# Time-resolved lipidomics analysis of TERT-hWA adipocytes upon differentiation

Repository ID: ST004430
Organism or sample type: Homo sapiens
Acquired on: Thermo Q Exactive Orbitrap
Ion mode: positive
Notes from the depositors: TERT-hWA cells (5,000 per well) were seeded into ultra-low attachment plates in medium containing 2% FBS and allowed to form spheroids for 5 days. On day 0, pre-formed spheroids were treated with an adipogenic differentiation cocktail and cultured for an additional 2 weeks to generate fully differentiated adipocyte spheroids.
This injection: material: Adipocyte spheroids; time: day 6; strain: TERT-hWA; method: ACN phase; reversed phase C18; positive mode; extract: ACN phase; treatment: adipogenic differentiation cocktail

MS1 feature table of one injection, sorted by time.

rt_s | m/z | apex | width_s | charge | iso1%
1574 | 279.194 | 5.1e4 | 29 | - | -
1574 | 336.238 | 4.4e4 | 24 | - | -
1577 | 446.889 | 5.0e4 | 29 | - | -
1577 | 300.114 | 4.5e4 | 16 | - | -
1579 | 477.906 | 5.6e4 | 29 | - | -
1579 | 326.254 | 5.3e4 | 16 | - | -
1579 | 344.186 | 5.2e4 | 64 | - | -
1579 | 312.363 | 5.0e4 | 24 | - | -
1579 | 364.175 | 5.0e4 | 24 | - | -
1579 | 268.199 | 4.9e4 | 21 | - | -
1582 | 307.152 | 5.3e4 | 40 | - | -
1582 | 322.296 | 4.9e4 | 34 | - | -
1582 | 281.211 | 4.7e4 | 24 | - | -
1582 | 568.325 | 4.6e4 | 32 | - | -
1585 | 333.300 | 1.0e5 | 927 | - | -
1585 | 429.319 | 5.7e4 | 32 | - | -
1587 | 371.101 | 5.2e4 | 19 | - | -
1590 | 441.211 | 5.9e4 | 61 | - | -
1590 | 346.032 | 5.1e4 | 26 | - | -
1590 | 274.171 | 5.0e4 | 16 | - | -
1590 | 439.872 | 4.9e4 | 24 | - | -
1590 | 286.274 | 4.7e4 | 21 | - | -
1593 | 291.194 | 5.4e4 | 50 | - | -
1595 | 280.176 | 5.0e4 | 16 | - | -
1595 | 297.206 | 5.0e4 | 34 | - | -
1598 | 672.526 | 6.7e4 | 152 | - | -
1598 | 296.207 | 5.5e4 | 26 | - | -
1601 | 513.372 | 8.0e4 | 672 | - | -
1601 | 273.139 | 6.4e4 | 19 | - | -
1601 | 456.230 | 5.8e4 | 106 | - | -
1601 | 392.229 | 5.7e4 | 98 | - | -
1601 | 371.885 | 5.4e4 | 56 | - | -
1601 | 555.177 | 5.3e4 | 56 | - | -
1601 | 305.172 | 4.8e4 | 34 | - | -
1603 | 284.267 | 1.1e5 | 965 | - | -
1606 | 349.237 | 6.9e4 | 510 | - | -
1606 | 476.419 | 6.0e4 | 159 | - | -
1609 | 300.181 | 6.9e4 | 1047 | - | -
1609 | 400.885 | 6.5e4 | 172 | - | -
1609 | 311.295 | 5.2e4 | 16 | - | -
1609 | 389.112 | 5.2e4 | 16 | - | -
1609 | 302.159 | 4.8e4 | 16 | - | -
1611 | 585.477 | 6.1e4 | 40 | - | -
1614 | 295.190 | 7.0e4 | 151 | - | -
1614 | 304.212 | 5.6e4 | 125 | - | -
1614 | 688.202 | 4.8e4 | 27 | - | -
1616 | 307.304 | 6.9e4 | 26 | - | -
1616 | 555.467 | 6.2e4 | 58 | - | -
1616 | 638.657 | 5.6e4 | 149 | - | -
1616 | 628.193 | 5.6e4 | 32 | - | -
1619 | 332.006 | 1.0e5 | 632 | - | -
1619 | 670.838 | 6.4e4 | 122 | - | -
1619 | 460.306 | 5.1e4 | 37 | - | -
1619 | 287.147 | 4.9e4 | 13 | - | -
1622 | 283.116 | 1.2e5 | 693 | - | -
1622 | 274.189 | 8.7e4 | 534 | - | -
1622 | 538.164 | 6.7e4 | 294 | - | -
1622 | 371.101 | 5.8e4 | 32 | - | -
1622 | 300.254 | 5.2e4 | 34 | - | -
1624 | 389.346 | 9.0e4 | 661 | - | -
1624 | 268.176 | 8.4e4 | 911 | - | -
1627 | 601.472 | 6.8e4 | 459 | - | -
1627 | 495.834 | 6.7e4 | 468 | - | -
1627 | 357.204 | 4.9e4 | 16 | - | -
1627 | 688.521 | 4.7e4 | 16 | - | -
1627 | 439.873 | 4.4e4 | 24 | - | -
1630 | 297.169 | 9.7e4 | 746 | - | -
1630 | 386.919 | 6.7e4 | 228 | - | -
1630 | 273.139 | 5.7e4 | 96 | - | -
1632 | 380.280 | 1.4e5 | 497 | - | -
1632 | 338.269 | 1.3e5 | 472 | - | -
1632 | 665.461 | 7.3e4 | 406 | - | -
1632 | 355.173 | 5.9e4 | 175 | - | -
1632 | 405.300 | 4.4e4 | 19 | - | -
1635 | 285.243 | 7.7e4 | 653 | - | -
1635 | 352.234 | 6.4e4 | 284 | - | -
1635 | 330.191 | 5.4e4 | 42 | - | -
1638 | 362.227 | 6.4e4 | 172 | - | -
1638 | 429.844 | 4.8e4 | 51 | - | -
1640 | 546.344 | 1.4e5 | 504 | - | -
1640 | 332.207 | 1.3e5 | 695 | - | -
1640 | 320.872 | 9.4e4 | 252 | - | -
1640 | 317.305 | 9.2e4 | 616 | - | -
1640 | 306.243 | 7.6e4 | 301 | - | -
1640 | 613.184 | 7.1e4 | 338 | - | -
1643 | 378.213 | 1.5e5 | 725 | - | -
1643 | 628.500 | 1.1e5 | 605 | - | -
1643 | 448.351 | 8.7e4 | 478 | - | -
1643 | 497.398 | 7.3e4 | 61 | - | -
1643 | 257.175 | 7.1e4 | 249 | - | -
1643 | 336.238 | 5.8e4 | 48 | - | -
1643 | 585.477 | 5.2e4 | 24 | - | -
1643 | 374.218 | 4.4e4 | 11 | - | -
1646 | 295.227 | 1.0e5 | 672 | - | -
1646 | 347.890 | 8.7e4 | 196 | - | -
1646 | 283.190 | 8.4e4 | 815 | - | -
1646 | 328.248 | 6.0e4 | 226 | - | -
1646 | 594.602 | 5.9e4 | 50 | - | -
1646 | 306.264 | 5.8e4 | 40 | - | -
1646 | 291.194 | 4.7e4 | 45 | - | -
